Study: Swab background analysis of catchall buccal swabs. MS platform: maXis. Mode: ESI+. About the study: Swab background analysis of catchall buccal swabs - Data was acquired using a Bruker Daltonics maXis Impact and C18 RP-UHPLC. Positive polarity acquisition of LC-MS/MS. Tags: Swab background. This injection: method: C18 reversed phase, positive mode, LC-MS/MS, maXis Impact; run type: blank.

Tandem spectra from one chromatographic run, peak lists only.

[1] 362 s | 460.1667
- large (20-100%): 155.0707 179.0009 271.0265 289.0363 377.0890
- medium (5-20%): 111.0442 112.0452 113.0593 129.0903 136.0124 156.0749 160.9901 162.9903 164.9864 167.0348 168.0373 173.0810 177.0015 181.0033 205.0161 217.1073 227.0362 245.0085 245.0471 266.0786 267.0515 273.0286 291.0414 315.0518 371.1742 374.1280 376.0918 378.0917 381.0842 415.1965 433.2046

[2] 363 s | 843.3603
- large (20-100%): 843.3618
- small (0-5%): 103.0775 158.9068 173.0798 193.0828 199.1039 217.1049 219.0861 227.1288 254.0892 323.1098 326.1439 326.8732 328.9721 330.7921 395.1674 400.1708 481.8539 503.1459 525.1533 576.6284 592.6215 598.5750 602.0920 607.4556 609.1915 624.0812 628.0909 635.2914 646.1212 659.9965 718.0529 734.5339 777.1478 836.9162 841.3611

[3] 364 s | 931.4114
- large (20-100%): 931.4131
- medium (5-20%): 86.0629 111.0479 129.0527 158.0834 173.0948 194.0794 201.0740 217.1095 219.0802 220.0789 270.1331 327.1392 373.2027 433.2114 442.9452 452.2027 463.2105 485.2027 498.6740 598.2588 647.2132 652.6315 659.5420 706.7076 718.8682 724.9954 738.7104 762.2277 776.8762 785.3444 804.8082 809.5190 839.7599 856.9876 887.3973

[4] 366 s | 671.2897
- large (20-100%): 671.2870
- medium (5-20%): 155.0716 156.0800 217.1106 669.3087
- small (0-5%): 111.0467 168.0807 177.1121 191.0694 195.1280 199.0970 251.1631 273.0581 273.0985 289.0394 306.8379 321.0333 323.1099 327.1968 329.1634 365.1747 369.3833 377.0894 389.0927 412.9061 422.7038 437.0733 505.7046 521.2288 533.9099 541.3040 561.2289 624.0241 653.3479 669.2698 669.7803

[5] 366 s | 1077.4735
- large (20-100%): 149.0697 155.0716 173.0815 217.1070 219.0762 259.1070 261.1339 281.1117 365.1689 366.1718 429.1757 433.2055 435.1743 581.2668 607.2522 1077.4728
- medium (5-20%): 193.0978 255.1331 260.1100 282.1135 285.0882 323.1102 347.1613 368.1400 391.1520 434.2089 539.2162 540.2119 543.2370 582.2744 645.2799 649.3041 650.3013 753.3466 797.3671 823.3492

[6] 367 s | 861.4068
- large (20-100%): 861.4072
- medium (5-20%): 155.0701 173.0828 217.1057 389.1772 433.2061
- small (0-5%): 111.0443 149.0958 172.0970 215.1197 219.0773 261.1363 323.1778 345.1581 350.8190 419.0493 434.2100 438.1755 563.0505 569.1242 569.5701 574.8495 595.2526 606.2717 610.2560 618.6794 639.0103 649.3090 658.1387 691.0924 696.8326 721.0449 722.9788 733.3061 777.3513 834.3876

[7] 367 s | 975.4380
- large (20-100%): 975.4410
- medium (5-20%): 973.4289
- small (0-5%): 129.1024 155.0702 162.0678 173.0817 200.1054 260.3228 261.0804 262.0643 327.1501 345.1531 361.7920 365.1769 406.1909 431.1703 435.2256 455.1895 479.9662 545.0944 553.0000 593.0621 601.9214 603.7520 622.0269 675.7393 679.0250 746.1757 778.5897 797.4141 816.5942 819.0504 823.0096 836.1286 887.3755 945.4030

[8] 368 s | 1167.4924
- large (20-100%): 1167.4930
- small (0-5%): 77.9788 88.0497 107.0678 155.0741 156.0745 174.0823 217.1100 218.1058 219.0789 261.0708 281.1126 283.1747 325.1789 349.1825 434.2108 453.1885 455.1884 593.2318 650.3099 652.2739 655.9119 663.8587 664.1456 669.2689 720.0684 750.6358 864.5300 870.9782 887.3777 887.6566 1074.5664 1146.5214 1163.4969 1164.4966 1165.5621

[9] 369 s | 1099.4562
- large (20-100%): 1099.4579
- medium (5-20%): 155.0707 219.0757 607.2795 642.9315 687.5065 702.0962 724.9422 727.4925 755.0326 887.3930
- small (0-5%): 172.0945 186.1059 297.1024 331.1214 369.0434 433.0509 433.1999 489.1612 544.2361 558.2114 559.7343 669.7113 717.2862 750.8537 778.3513 791.4967 793.3828 804.6619 813.9660 871.5181 937.5201 984.8740 1014.9557 1082.4734 1084.3777

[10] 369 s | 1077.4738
- large (20-100%): 149.0708 155.0707 173.0818 193.0987 217.1074 219.0776 255.1296 259.1082 260.1136 281.1137 365.1715 366.1718 433.2057 436.1831 539.2127 581.2731 649.2988 1077.4758
- medium (5-20%): 111.0426 175.0882 254.0956 261.1303 303.1350 309.1268 321.1469 322.1458 323.1138 324.1178 429.1723 434.2116 435.1712 537.2427 540.2070 601.2509 607.2502 861.3733

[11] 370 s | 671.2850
- large (20-100%): 671.2886
- medium (5-20%): 85.0661 111.0457 154.0869 155.0749 156.9456 213.0021 273.0657 379.8112 430.1719 440.0879 469.0484 482.7273 534.1581 561.2452 582.0552 622.0435 623.0345
- small (0-5%): 107.0698 135.0057 145.0165 216.9256 217.0779 219.0803 220.0761 317.0950 346.8014 362.1212 388.8653 408.1487 448.1870 471.1908 472.0897 501.9471 629.0032 637.3378

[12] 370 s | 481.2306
- large (20-100%): 481.2307
- medium (5-20%): 155.0714 172.0963 173.1070 222.0270 233.9194 249.1601 254.0977 262.9438 300.9460 375.1697
- small (0-5%): 106.0621 123.0817 137.0649 208.1696 217.9840 239.0989 240.9748 245.0489 248.9987 252.1269 252.7853 264.8655 284.8667 302.0991 311.0348 317.0312 325.1215 332.9509 345.2185 352.7095 378.8857 393.1737 411.0740 439.2208 479.7136

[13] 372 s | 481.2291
- large (20-100%): 481.2271
- medium (5-20%): 87.0451 103.0109 111.0415 111.0709 144.0031 147.0949 148.9841 153.0447 172.0989 190.9732 203.0268 208.9735 217.7668 258.8908 262.9340 268.1174 301.8606 303.0917 305.0921 310.9541 312.1859 323.2314 324.0182 341.1160 347.1938 351.8661 351.9108 354.3056 367.0446 380.1443 398.7483 401.2971 404.1219 420.2548 479.2999

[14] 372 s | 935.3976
- large (20-100%): 935.3998
- medium (5-20%): 83.0537 111.0436 155.0697 173.0832 250.1118 254.0999 348.1614 362.1323 568.8538 684.2780 724.9847 835.8870 882.1913
- small (0-5%): 153.0717 172.0954 219.0743 241.0426 249.0627 316.1432 327.1896 382.1899 503.0388 505.1681 601.1168 687.1362 691.3588 711.3929 802.2890 852.8602 857.3936 875.3899 879.3945 914.4335 931.3922 932.4108

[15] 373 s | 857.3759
- large (20-100%): 857.3759
- small (0-5%): 87.0414 100.0521 140.0957 155.0709 176.0685 185.0820 217.1078 231.1285 237.1476 268.8863 296.0341 345.1556 394.8987 403.1792 435.2173 437.7053 446.9166 481.6576 491.0933 494.6597 521.2469 528.5028 556.1368 592.2973 605.0863 669.6030 676.7474 678.0928 715.9820 716.9399 727.8033 804.3684 823.3320 823.8882 854.4361

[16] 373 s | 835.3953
- large (20-100%): 155.0712 169.0868 173.0810 217.1079 231.1224 389.1830 433.2087 835.3955
- medium (5-20%): 52.8992 85.0680 111.0448 129.0544 156.0734 174.0829 199.0965 213.1109 214.1137 218.1129 247.0962 261.1376 275.1483 327.1465 345.1547 346.1571 371.1690 390.1847 429.2089 434.2091 447.2177 543.2337 561.2529 605.2787 606.2905 649.3043 650.3040 777.3593

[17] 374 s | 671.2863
- large (20-100%): 669.3096 671.2879
- medium (5-20%): 103.0755 135.0103 155.0721 173.0811 217.1028 308.9659 385.0794 408.9202 424.1193 544.7370 572.2161
- small (0-5%): 111.0457 148.1069 163.0462 165.1193 175.0359 192.9759 193.1085 268.9678 282.1451 314.1385 335.0619 348.1577 367.1247 421.2499 436.1967 450.5512 531.2213 550.6135 553.7670 595.2817 616.1105 624.0217 654.3138

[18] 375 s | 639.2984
- large (20-100%): 639.2974
- small (0-5%): 113.0577 155.0718 173.0845 208.1036 217.1013 219.0832 251.0844 256.1312 317.0914 331.2009 340.8285 353.1427 368.1539 374.0290 375.2104 381.1141 382.0928 389.1881 390.7651 403.6824 414.2160 452.1859 478.2776 480.7679 512.2442 532.7667 554.7078 567.2346 568.2424 580.3461 593.2509 629.2574 630.2953 635.9515 637.3355

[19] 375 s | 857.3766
- large (20-100%): 857.3771
- small (0-5%): 89.0619 99.0246 147.0804 147.0997 155.0743 217.1084 226.9539 239.0875 251.0812 261.1350 262.1448 290.0984 344.0485 349.1563 359.1082 379.8847 402.4610 436.0223 455.1817 472.7586 514.8484 552.5606 557.2815 558.6810 581.2831 613.8376 639.2989 669.2738 732.8377 811.1661 827.8878 836.6116 841.8008 854.3552 854.3979

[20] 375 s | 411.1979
- large (20-100%): 411.1995
- medium (5-20%): 97.0658 133.9636 160.9888 181.0791 184.9873 186.1151 201.1079 205.0460 208.1122 219.1748 229.0855 260.8877 264.9819 269.1179 269.7999 291.9129 295.1659 312.2035 312.8291 316.9993 349.2381 357.1968 358.8408 369.3222 372.0974 397.2054
- small (0-5%): 115.0045 128.9285 213.0804 242.9106 250.9426 251.0746 271.0685 324.2080 373.9713

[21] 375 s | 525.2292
- large (20-100%): 525.2291
- medium (5-20%): 83.0519 103.0796 149.0415 149.0739 155.0667 172.0892 191.0529 193.1029 199.0409 203.0609 225.0450 227.0318 237.0864 256.1213 268.8342 270.0417 277.0587 279.1143 281.9381 286.0053 305.1650 329.1525 336.8621 342.7921 351.0871 360.2582 377.1500 381.1428 383.0922 396.8806 397.2054 398.0142 424.5207 433.2411 497.2277

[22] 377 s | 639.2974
- large (20-100%): 639.2971
- medium (5-20%): 173.0831 217.1096 389.1805 592.7361 637.2741 637.7700
- small (0-5%): 107.0698 111.0471 155.0706 161.0090 188.0992 205.1343 208.1064 221.0888 240.0096 259.1133 261.7747 283.0140 289.0369 298.1381 308.0859 333.0668 345.1852 355.0844 361.1288 365.1768 379.0945 403.9860 423.0840 515.2137 570.7426 592.2198 592.2560 595.2318 620.7332

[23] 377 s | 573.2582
- large (20-100%): 111.0437 155.0703 173.0809 208.1021 217.1072 219.0770 571.2721
- medium (5-20%): 127.0765 156.0734 218.1114 220.0804 240.1052 261.1331 281.1138 316.1518 325.1379 389.1802 433.2045 435.1734
- small (0-5%): 99.0448 100.0503 147.0876 151.0980 174.0846 199.0972 263.1036 264.1055 348.1542 371.1671 456.2093 477.2325

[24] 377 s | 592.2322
- large (20-100%): 111.0440 155.0715 219.0771 251.0804 273.0645 361.1169 489.1649 592.2316
- medium (5-20%): 83.0490 127.0757 145.0163 156.0748 163.0236 173.0809 175.0847 208.1003 217.1080 220.0810 221.0799 255.0545 263.1068 274.0697 289.1088 291.0755 303.1319 323.0991 351.0894 362.1212 365.1111 368.1581 389.1789 435.1808 440.1503 476.7215 484.1728 570.2222

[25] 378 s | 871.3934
- large (20-100%): 871.3942

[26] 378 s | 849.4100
- large (20-100%): 155.0712 173.0814 217.1078 389.1808 433.2063 849.4108
- medium (5-20%): 111.0446 129.0541 156.0742 174.0855 183.1019 199.0969 218.1105 227.1281 245.1389 261.1335 345.1541 373.1855 390.1827 417.2107 434.2092 561.2507 605.2808 805.3852
- small (0-5%): 371.1691 399.2015 418.2137 443.2256 633.3089 649.3051 777.3521 806.3832

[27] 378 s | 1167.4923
- large (20-100%): 1167.4938
- small (0-5%): 99.0465 107.0698 111.0415 137.0578 155.0673 173.0864 174.0849 217.1067 219.0801 220.0833 262.1350 325.1300 327.1464 389.1781 430.1058 433.2101 434.2095 435.1768 517.2510 519.0930 592.1666 605.2672 609.2380 649.3226 696.2028 744.3218 824.3560 871.3897 871.8287 872.3934 952.4382 1107.7965 1146.5131 1147.5363 1165.5504

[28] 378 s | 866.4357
- large (20-100%): 155.0704 173.0816 217.1077 389.1794 433.2058 849.4078 850.4142
- medium (5-20%): 111.0438 174.0845 183.1015 227.1284 245.1382 345.1543 390.1819 417.2105 434.2074 444.1822 444.6834 777.3516 805.3839 851.4155 866.4355
- small (0-5%): 129.0546 156.0732 218.1108 261.1329 445.1846 561.2520 589.2874 605.2809 606.2774 633.3062 649.3032 778.3535 806.3842

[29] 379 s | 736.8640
- large (20-100%): 111.0449 155.0707 173.0817 217.1081 728.3499 728.8502
- medium (5-20%): 156.0746 199.1002 208.1029 218.1103 261.1333 316.1526 318.1662 389.1786 404.2029 426.2151 433.2060 490.2390 490.7447 512.2495 512.7523 534.2661 620.2933 620.8091 642.3109 695.3157 697.3573 706.3364 729.3483
- small (0-5%): 174.0816 265.1099 345.1483 437.2270 477.2410 706.8459 729.8607

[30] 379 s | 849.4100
- large (20-100%): 155.0711 173.0815 217.1076 389.1805 433.2067 849.4092
- medium (5-20%): 111.0439 129.0547 156.0743 183.1026 218.1110 227.1278 245.1383 261.1337 345.1546 390.1830 417.2119 434.2083 605.2787 805.3807
- small (0-5%): 174.0851 199.0971 373.1865 561.2526 649.3030 777.3513

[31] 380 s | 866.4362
- large (20-100%): 155.0710 173.0818 217.1079 389.1790 433.2062 849.4075 850.4119 866.4357
- medium (5-20%): 111.0433 129.0542 156.0738 174.0873 183.1019 199.0948 218.1104 227.1270 245.1372 261.1326 345.1530 371.1716 390.1850 417.2118 434.2043 444.1856 561.2482 605.2799 606.2921 695.8127 777.3519 805.3871 851.4174
- small (0-5%): 327.1424 418.2158 444.6836 634.3124 852.4198

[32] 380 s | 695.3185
- large (20-100%): 155.0706 684.8266 695.3164
- medium (5-20%): 111.0445 156.0740 173.0799 208.0999 217.1082 468.2223 684.3251 685.3312
- small (0-5%): 113.0614 174.0864 199.0967 218.1116 243.1195 252.1236 261.1331 274.1357 316.1510 336.1472 371.1675 382.1876 389.1760 433.2057 468.7313 490.2418 490.7385 576.2704 576.7726 577.2745 609.3120 662.8127 692.3099 692.8212 693.3093

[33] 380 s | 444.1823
- large (20-100%): 111.0432 145.0167 155.0714 156.0724 157.0726 163.0281 214.0807 228.0845 236.0790 251.0795 273.0645 275.0789 291.0719 314.1186 317.0923 345.1186 361.1179 422.1651 444.1822
- medium (5-20%): 101.0594 172.0970 173.0822 174.0561 192.9469 207.0197 228.9700 248.1286 257.0640 274.0774 322.1192 336.1305 341.2514 358.1484 389.1829 399.1851 401.1123

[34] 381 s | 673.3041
- large (20-100%): 155.0711 671.2877 673.3036
- medium (5-20%): 111.0451 156.0748 173.0816 208.1008 217.1057 662.3067 662.8147
- small (0-5%): 101.0603 199.0959 252.1246 261.1330 316.1524 316.6556 336.1456 338.1642 358.1571 360.1761 377.0889 402.6846 422.6860 433.2088 446.2140 446.7161 468.2205 554.2585 576.2683 577.7782 618.2837 648.7822 663.3172 663.8155 670.2963 670.7942

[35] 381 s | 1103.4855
- large (20-100%): 1103.4872
- small (0-5%): 560.2286 1082.5074 1083.5067

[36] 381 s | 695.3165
- large (20-100%): 155.0707 173.0814 217.1067 695.3167
- medium (5-20%): 99.0443 103.0763 111.0425 127.0735 156.0722 218.1072 252.1244 261.1334 274.1389 284.8690 305.1633 316.1508 337.1516 345.1482 358.6553 382.1913 382.6915 389.1787 389.2260 433.2062 446.2065 490.2456 554.7549 576.7915 598.7817 627.3487 629.2796 649.3038 662.8081 684.3344 684.8260 685.3210

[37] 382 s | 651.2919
- large (20-100%): 155.0706 173.0800 651.2935
- medium (5-20%): 103.0755 111.0435 112.0493 127.0749 133.0866 147.0480 156.0756 199.1071 208.1020 217.1064 218.1100 261.1339 277.0994 294.1282 316.1491 321.1268 336.1535 361.1193 389.1790 393.1977 424.6987 433.2005 446.7071 532.2584 532.7552 538.2065 560.2225 561.2578 563.2391 640.3011 640.7993 648.7716 649.2989

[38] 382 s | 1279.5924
- large (20-100%): 1279.5889
- medium (5-20%): 155.0700 217.1089 1103.4775 1155.4270 1259.6119
- small (0-5%): 111.0436 173.0818 174.0957 175.0875 181.0871 196.0593 202.0902 218.1062 221.0799 266.1158 389.1821 416.1970 433.2014 459.2116 702.1696 738.2404 804.3715 811.9872 848.9572 1104.4799 1105.4553 1107.3864 1111.3716 1255.9331 1257.5946 1258.6085 1275.6263 1276.3782 1276.6141 1277.3558

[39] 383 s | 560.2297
- large (20-100%): 155.0708 251.0805 361.1165 560.2300
- medium (5-20%): 111.0440 127.0758 145.0172 156.0744 163.0269 173.0809 217.1095 252.0844 273.0638 291.0745 322.1176 430.1668 489.1638 538.2158 538.7194 552.2487
- small (0-5%): 199.0970 208.1021 236.0814 274.0686 317.0899 358.1585 362.1190 466.2133 516.2050 552.7472

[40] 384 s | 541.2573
- large (20-100%): 155.0714 173.0815 208.1023 217.1076
- medium (5-20%): 111.0444 156.0743 261.1341 316.1517 389.1806 433.2054
- small (0-5%): 174.0846 199.0960
